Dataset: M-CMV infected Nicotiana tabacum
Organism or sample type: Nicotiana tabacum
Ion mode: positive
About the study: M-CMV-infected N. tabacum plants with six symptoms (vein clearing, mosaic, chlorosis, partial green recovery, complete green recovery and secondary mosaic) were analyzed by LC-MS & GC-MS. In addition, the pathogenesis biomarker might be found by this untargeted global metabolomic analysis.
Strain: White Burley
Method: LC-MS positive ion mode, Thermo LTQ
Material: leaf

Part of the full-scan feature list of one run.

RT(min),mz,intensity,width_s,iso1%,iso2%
3.87,388.2,2.6e4,3,-,-
3.87,393.4,2.0e4,2,-,-
3.87,390.5,2.0e4,4,-,-
3.87,370.5,1.4e4,4,-,-
3.88,186.1,4.1e4,18,-,-
3.88,445.4,3.5e4,3,-,-
3.88,397.4,1.7e4,2,-,-
3.88,398.2,1.3e4,4,-,-
3.89,821.3,4.2e4,2,39,-
3.89,446.3,1.8e4,3,-,-
3.89,114.1,1.5e4,33,-,-
3.89,592.4,1.4e4,3,45,-
3.89,339.4,1.2e4,3,-,-
3.90,823.3,2.7e4,3,54,-
3.90,473.8,4.7e4,3,-,-
3.90,456.4,1.4e4,5,-,-
3.90,501.3,1.2e4,2,-,-
3.90,554.5,1.2e4,3,46,-
3.90,510.4,1.1e4,5,-,-
3.91,395.4,4.7e4,2,28,-
3.91,456.6,2.3e4,4,-,-
3.92,373.1,5.2e4,2,31,-
3.92,476.4,4.2e4,2,-,-
3.92,477.4,4.0e4,2,33,-
3.92,250.2,2.0e4,2,-,-
3.92,474.3,1.4e4,4,-,-
3.93,193.3,2.4e4,3,-,-
3.93,467.3,2.2e4,3,-,-
3.93,216.2,1.9e4,10,-,-
3.93,468.1,1.9e4,4,-,-
3.93,233.1,4.0e4,3,-,-
3.93,293.3,1.6e4,3,-,-
3.94,319.2,2.5e4,2,-,-
3.94,363.3,1.5e4,3,-,-
3.95,433.4,2.2e4,2,38,-
3.95,362.2,2.2e4,2,-,-
3.95,338.3,1.2e4,3,-,-
3.95,105.3,2.6e4,5,-,-
3.95,357.4,1.9e4,2,-,-
3.95,451.3,1.5e4,2,-,-
3.95,610.3,1.4e4,4,-,-
3.96,355.4,3.3e4,2,-,-
3.96,356.3,2.9e4,2,-,-
3.96,333.3,2.3e4,2,-,-
3.96,306.2,1.8e4,3,-,-
3.96,213.1,1.6e4,13,-,-
3.96,351.2,1.5e4,2,-,-
3.96,352.2,1.4e4,3,-,-
3.96,310.2,1.3e4,3,-,-
3.96,342.3,1.2e4,3,-,-
3.96,367.4,1.2e4,3,-,-
3.96,316.4,1.1e4,5,-,-
3.96,440.8,1.1e4,5,-,-
3.97,189.1,5.8e4,2,-,-
3.97,238.2,3.4e4,2,-,-
3.97,489.4,2.4e4,2,-,-
3.98,490.3,1.7e4,4,-,-
3.98,296.1,1.2e4,8,-,-
3.98,197.1,3.8e4,21,-,-
3.98,85.0,1.9e4,61,-,-
3.98,522.5,1.2e4,3,-,-
3.99,303.4,5.3e4,3,-,-
3.99,320.1,4.8e4,2,27,19
3.99,627.2,4.5e4,2,37,-
3.99,402.3,1.1e4,5,-,-
3.99,764.3,1.1e4,2,-,-
4.00,603.2,3.2e4,2,-,-
4.00,441.4,3.0e4,3,-,-
4.00,604.1,2.7e4,3,58,-
4.00,463.4,2.6e4,3,-,-
4.00,262.2,2.0e4,3,-,-
4.00,442.5,1.6e4,5,-,-
4.00,464.4,1.6e4,3,-,-
4.00,602.1,1.5e4,2,-,-
4.00,387.3,1.1e4,3,-,-
4.00,323.3,3.0e4,3,-,-
4.00,318.4,3.0e4,2,-,-
4.00,388.3,1.3e4,6,-,-
4.00,479.3,1.1e4,3,-,-
4.01,227.2,5.9e4,3,-,-
4.01,264.3,2.0e4,2,-,-
4.02,173.1,4.7e4,3,-,-
4.02,822.4,2.1e4,3,-,-
4.02,511.5,2.0e4,2,49,-
4.02,839.8,1.9e4,3,46,-
4.02,98.9,1.5e4,123,-,-
4.02,700.3,1.2e4,5,67,-
4.02,454.4,1.1e4,8,-,-
4.03,224.2,3.8e4,2,-,-
4.03,282.1,3.7e4,2,-,-
4.03,287.1,3.0e4,5,-,-
4.03,366.3,1.4e4,3,-,-
4.03,408.3,1.4e4,7,-,-
4.03,155.1,1.3e4,72,-,-
4.03,390.6,1.1e4,3,-,-
4.03,308.2,3.8e4,2,-,-
4.03,225.2,3.2e4,2,-,-
4.03,346.1,3.1e4,2,-,-
4.03,247.2,2.4e4,2,-,-
4.03,246.2,1.9e4,3,-,-
